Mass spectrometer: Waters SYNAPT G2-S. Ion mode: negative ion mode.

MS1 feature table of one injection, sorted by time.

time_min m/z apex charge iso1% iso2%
5.34 243.123 5.8e2 - - -
5.34 360.107 3.9e2 - - -
5.36 339.107 1.5e3 1 15 -
5.36 593.090 3.8e2 - - -
5.38 266.139 3.2e3 - - -
5.38 263.128 9.9e2 - - -
5.38 459.221 5.5e2 - - -
5.38 286.039 5.3e2 - - -
5.38 395.026 4.8e2 - - -
5.38 345.154 4.1e2 - - -
5.38 351.011 3.7e2 - - -
5.38 375.168 3.7e2 - - -
5.39 473.069 5.3e3 1 21 6
5.39 383.042 4.2e3 1 18 15
5.39 297.039 3.0e3 1 16 -
5.39 306.062 1.8e3 - - -
5.39 593.016 7.5e2 - - -
5.39 254.100 6.6e2 - - -
5.39 259.097 6.1e2 - - -
5.39 347.184 3.6e2 - - -
5.39 455.093 3.1e2 - - -
5.41 273.076 5.6e3 1 16 -
5.41 547.071 4.6e3 1 22 9
5.41 433.110 3.3e3 1 24 -
5.41 569.052 1.8e3 1 19 14
5.41 471.087 1.8e3 1 27 -
5.41 323.078 7.8e2 - - -
5.41 157.123 7.7e2 - - -
5.41 571.037 6.8e2 - - -
5.41 343.138 6.0e2 - - -
5.41 531.079 5.4e2 - - -
5.41 375.163 5.2e2 - - -
5.41 495.051 5.2e2 - - -
5.41 472.174 3.6e2 - - -
5.43 261.007 4.8e2 - - -
5.43 404.183 3.6e2 - - -
5.44 232.994 7.5e2 - - -
5.44 323.196 6.5e2 - - -
5.44 447.126 6.0e2 - - -
5.44 299.055 5.7e2 - - -
5.44 191.144 5.1e2 - - -
5.44 461.140 3.2e2 - - -
5.46 439.157 2.9e3 1 30 -
5.46 224.047 7.6e2 - - -
5.46 223.039 6.3e2 - - -
5.46 209.061 4.6e2 - - -
5.46 452.192 4.1e2 - - -
5.48 201.113 4.0e3 - - -
5.48 473.141 3.0e3 1 31 -
5.48 341.027 1.0e3 - - -
5.48 237.052 7.2e2 - - -
5.48 356.991 5.3e2 - - -
5.48 137.097 5.0e2 - - -
5.48 285.168 4.7e2 - - -
5.48 211.097 4.5e2 - - -
5.48 283.048 4.3e2 - - -
5.50 221.079 5.0e3 - - -
5.50 319.045 2.1e3 - - -
5.50 280.118 9.2e2 - - -
5.50 491.026 8.0e2 - - -
5.50 360.110 8.0e2 - - -
5.50 299.021 5.6e2 - - -
5.50 401.142 5.0e2 - - -
5.50 349.974 4.9e2 - - -
5.50 454.960 3.8e2 - - -
5.52 410.125 5.0e3 1 25 8
5.52 149.024 2.4e3 - - -
5.52 527.079 1.1e3 1 32 -
5.52 272.149 6.8e2 - - -
5.52 377.180 5.9e2 - - -
5.52 351.049 5.9e2 - - -
5.52 369.116 5.5e2 - - -
5.52 385.046 3.2e2 - - -
5.54 387.163 1.6e3 1 20 -
5.54 413.052 6.1e2 - - -
5.54 191.019 4.7e2 - - -
5.54 225.113 4.3e2 - - -
5.54 530.071 3.9e2 - - -
5.56 243.123 3.9e3 - - -
5.56 174.956 7.4e2 - - -
5.56 273.170 6.0e2 - - -
5.56 282.137 3.4e2 - - -
5.58 364.995 1.5e3 - - -
5.58 459.230 1.4e3 - - -
5.58 199.133 1.1e3 - - -
5.58 268.155 5.1e2 - - -
5.58 577.244 4.8e2 - - -
5.59 242.139 4.6e3 1 12 -
5.59 395.168 1.9e3 1 25 -
5.59 229.017 1.4e3 - - -
5.59 270.133 1.4e3 - - -
5.59 362.088 1.1e3 - - -
5.59 259.097 9.8e2 - - -
5.59 310.125 6.2e2 - - -
5.59 310.105 4.2e2 - - -
5.59 214.145 3.6e2 - - -
5.59 313.166 3.5e2 - - -
5.61 447.126 2.5e3 - - -
5.61 459.089 2.1e3 1 24 -
5.61 116.035 1.8e3 - - -
5.61 505.133 1.0e3 - - -
5.61 372.147 4.7e2 - - -
5.61 187.097 4.4e2 - - -
5.63 196.098 3.6e3 - - -
5.63 397.145 2.3e3 - - -
5.63 119.050 1.4e3 - - -
5.63 511.081 1.2e3 - - -
5.63 495.112 1.1e3 - - -
5.63 301.071 8.2e2 - - -
5.63 345.153 8.2e2 - - -
5.63 397.057 7.9e2 - - -
5.63 113.024 7.5e2 - - -
5.63 453.171 6.4e2 - - -
5.63 242.996 4.5e2 - - -
5.63 201.002 4.4e2 - - -
5.64 267.065 3.8e3 1 16 -
5.64 175.024 2.4e3 - - -
5.64 541.062 1.6e3 - - -
5.64 563.043 1.4e3 - - -
5.64 252.042 1.2e3 - - -
5.64 413.179 1.1e3 - - -
5.64 777.104 9.8e2 - - -
5.64 195.047 6.2e2 - - -
5.64 223.039 4.3e2 - - -
5.64 376.141 3.3e2 - - -
5.66 245.139 3.0e3 1 15 -
5.66 254.139 1.6e3 - - -
5.66 373.184 1.5e3 - - -
5.66 431.224 1.3e3 - - -
5.66 355.116 1.3e3 - - -
5.66 299.185 1.0e3 - - -
5.66 445.074 9.3e2 - - -
5.66 452.190 3.4e2 - - -
5.68 199.007 5.3e3 1 11 -
5.68 349.185 2.8e3 - - -
5.68 557.128 2.5e3 - - -
5.68 281.138 2.1e3 1 17 -
5.68 547.072 1.2e3 - - -
5.68 415.185 1.1e3 1 33 -
5.68 393.120 1.1e3 - - -
5.68 401.143 1.0e3 - - -
5.68 337.090 7.9e2 - - -
5.68 166.087 7.9e2 - - -
5.68 405.071 7.8e2 - - -
5.68 471.085 5.6e2 - - -
5.68 229.144 5.2e2 - - -
5.68 379.173 4.9e2 - - -
5.68 362.147 3.2e2 - - -
5.68 475.087 3.1e2 - - -
5.71 221.079 3.8e3 - - -
5.71 373.127 3.3e3 - - -
5.71 479.098 3.1e3 - - -
5.71 507.147 2.2e3 - - -
5.71 427.158 1.7e3 - - -
5.71 285.039 1.6e3 - - -
5.71 287.106 1.4e3 - - -
5.71 445.241 1.2e3 - - -
5.71 543.046 3.3e2 - - -
5.72 285.133 5.1e3 - - -
5.72 463.121 4.8e3 - - -
5.72 358.131 2.8e3 - - -
5.72 354.987 1.9e3 1 14 -
5.72 241.143 1.9e3 - - -
5.72 452.953 1.1e3 - - -
5.72 371.078 8.4e2 - - -
5.72 307.116 7.0e2 - - -
5.72 288.126 6.6e2 - - -
5.72 251.128 6.4e2 - - -
5.72 621.104 5.1e2 - - -
5.72 230.139 5.0e2 - - -
5.72 137.061 4.9e2 - - -
5.72 543.038 4.9e2 - - -
5.72 297.169 4.4e2 - - -
5.72 343.212 3.3e2 - - -
5.72 436.160 3.3e2 - - -
5.72 289.106 3.1e2 - - -
5.74 371.132 2.3e3 1 21 -
5.74 318.062 1.5e3 - - -
5.74 349.200 1.4e3 - - -
5.74 266.099 1.2e3 - - -
5.74 359.134 1.2e3 - - -
5.74 558.132 1.0e3 1 24 -
5.74 385.146 8.0e2 - - -
5.74 298.037 7.7e2 - - -
5.74 297.134 5.9e2 - - -
5.74 357.098 4.8e2 - - -
5.74 510.234 3.3e2 - - -
5.74 219.013 3.2e2 - - -
5.76 467.208 2.6e3 - - -
5.76 473.105 1.6e3 - - -
5.76 270.048 1.3e3 - - -
5.76 197.118 8.7e2 - - -
5.76 371.169 4.5e2 - - -
5.76 283.025 3.8e2 - - -
5.78 443.189 2.1e3 - - -
5.78 439.160 1.8e3 - - -
5.78 222.077 1.7e3 - - -
5.78 554.100 6.9e2 - - -
5.78 1048.004 6.7e2 - - -
5.78 370.982 5.6e2 - - -
